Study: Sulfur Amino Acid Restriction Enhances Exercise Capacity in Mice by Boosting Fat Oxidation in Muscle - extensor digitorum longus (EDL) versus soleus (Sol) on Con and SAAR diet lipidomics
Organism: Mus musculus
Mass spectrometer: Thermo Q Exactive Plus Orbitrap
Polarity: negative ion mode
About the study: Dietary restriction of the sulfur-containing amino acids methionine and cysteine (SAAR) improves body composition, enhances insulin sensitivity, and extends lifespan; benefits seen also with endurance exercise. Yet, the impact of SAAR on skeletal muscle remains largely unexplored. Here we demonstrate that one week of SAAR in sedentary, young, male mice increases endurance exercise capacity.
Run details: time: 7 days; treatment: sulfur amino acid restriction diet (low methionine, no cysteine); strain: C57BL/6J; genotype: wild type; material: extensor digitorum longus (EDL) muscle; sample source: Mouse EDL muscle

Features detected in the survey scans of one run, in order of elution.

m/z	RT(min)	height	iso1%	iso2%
232.976	5.57	1.1e6	-	-
235.974	5.57	5.3e5	-	-
269.838	5.57	2.3e5	-	-
271.835	5.57	2.1e5	-	-
718.315	5.57	2.0e5	-	-
425.159	5.57	1.2e5	-	-
509.224	5.57	1.0e5	-	-
292.025	5.59	9.9e5	10	-
263.853	5.59	9.1e5	-	-
341.109	5.59	5.7e5	-	-
539.271	5.59	5.3e5	27	-
249.978	5.59	4.1e5	-	-
501.212	5.59	3.3e5	-	-
218.007	5.59	2.4e5	-	-
263.994	5.59	1.7e5	-	-
297.869	5.62	3.0e5	-	-
299.866	5.62	2.8e5	-	-
483.245	5.62	2.0e5	-	-
200.806	5.62	1.7e5	-	-
465.235	5.64	5.9e5	21	-
409.209	5.64	2.1e5	-	-
445.185	5.64	1.3e5	-	-
427.174	5.66	4.2e5	-	-
613.308	5.69	2.9e5	-	-
397.128	5.69	1.2e5	-	-
377.183	5.69	1.1e5	-	-
413.195	5.69	1.0e5	-	-
421.173	5.71	2.9e5	-	-
283.119	5.71	9.9e4	-	-
391.199	5.73	2.1e5	-	-
375.203	5.73	1.5e5	-	-
584.301	5.73	1.0e5	-	-
479.215	5.76	3.9e5	-	-
467.251	5.78	2.4e5	-	-
303.182	5.78	1.9e5	-	-
455.188	5.78	9.8e4	-	-
245.140	5.80	1.3e5	-	-
429.190	5.85	1.4e5	-	-
628.283	5.85	1.0e5	-	-
801.413	5.88	1.0e5	-	-
478.238	5.92	1.8e5	-	-
624.333	5.95	1.0e5	-	-
435.203	5.99	1.0e6	28	-
403.018	5.99	5.1e5	-	-
455.170	5.99	4.1e5	-	-
287.129	5.99	2.3e5	-	-
203.799	5.99	1.7e5	-	-
421.209	5.99	1.1e5	-	-
223.029	5.99	1.1e5	-	-
405.015	6.02	4.1e5	-	-
273.171	6.02	2.3e5	-	-
685.329	6.02	1.2e5	-	-
407.012	6.02	1.2e5	-	-
411.158	6.02	1.2e5	-	-
293.140	6.02	9.9e4	-	-
803.393	6.04	4.7e5	41	-
287.150	6.04	1.2e5	-	-
331.192	6.04	1.1e5	-	-
729.356	6.06	1.0e6	38	11
473.987	6.06	3.0e5	-	-
475.984	6.06	2.4e5	-	-
877.430	6.06	2.1e5	-	-
303.161	6.06	1.6e5	-	-
691.295	6.09	3.8e5	30	36
235.098	6.09	3.3e5	-	-
201.150	6.09	3.2e5	-	-
765.331	6.09	2.0e5	-	-
644.278	6.09	1.6e5	-	-
329.197	6.09	1.4e5	-	-
617.259	6.11	4.2e5	39	37
449.203	6.11	1.4e5	-	-
399.160	6.11	1.2e5	-	-
447.260	6.11	1.1e5	-	-
298.943	6.11	1.1e5	-	-
353.234	6.11	9.8e4	-	-
393.168	6.13	1.3e5	-	-
379.153	6.13	1.0e5	-	-
397.164	6.16	3.3e5	-	-
240.132	6.16	1.2e5	-	-
381.133	6.18	3.8e5	-	-
297.135	6.18	2.1e5	-	-
457.149	6.18	1.5e5	-	-
443.170	6.18	1.3e5	-	-
411.179	6.23	4.0e5	-	-
419.194	6.23	3.7e5	-	-
490.018	6.25	5.8e5	27	86
817.408	6.25	1.7e5	-	-
669.334	6.27	1.0e6	33	-
743.371	6.27	4.2e5	41	-
799.397	6.27	3.2e5	-	-
257.176	6.27	1.9e5	-	-
494.012	6.27	1.7e5	-	-
453.169	6.27	1.6e5	-	-
631.276	6.30	9.0e5	31	32
570.241	6.30	2.2e5	-	-
451.256	6.32	3.1e5	-	-
651.324	6.34	1.1e6	37	-
403.198	6.34	1.0e6	-	-
545.238	6.34	7.9e5	28	44
583.297	6.34	6.4e5	38	-
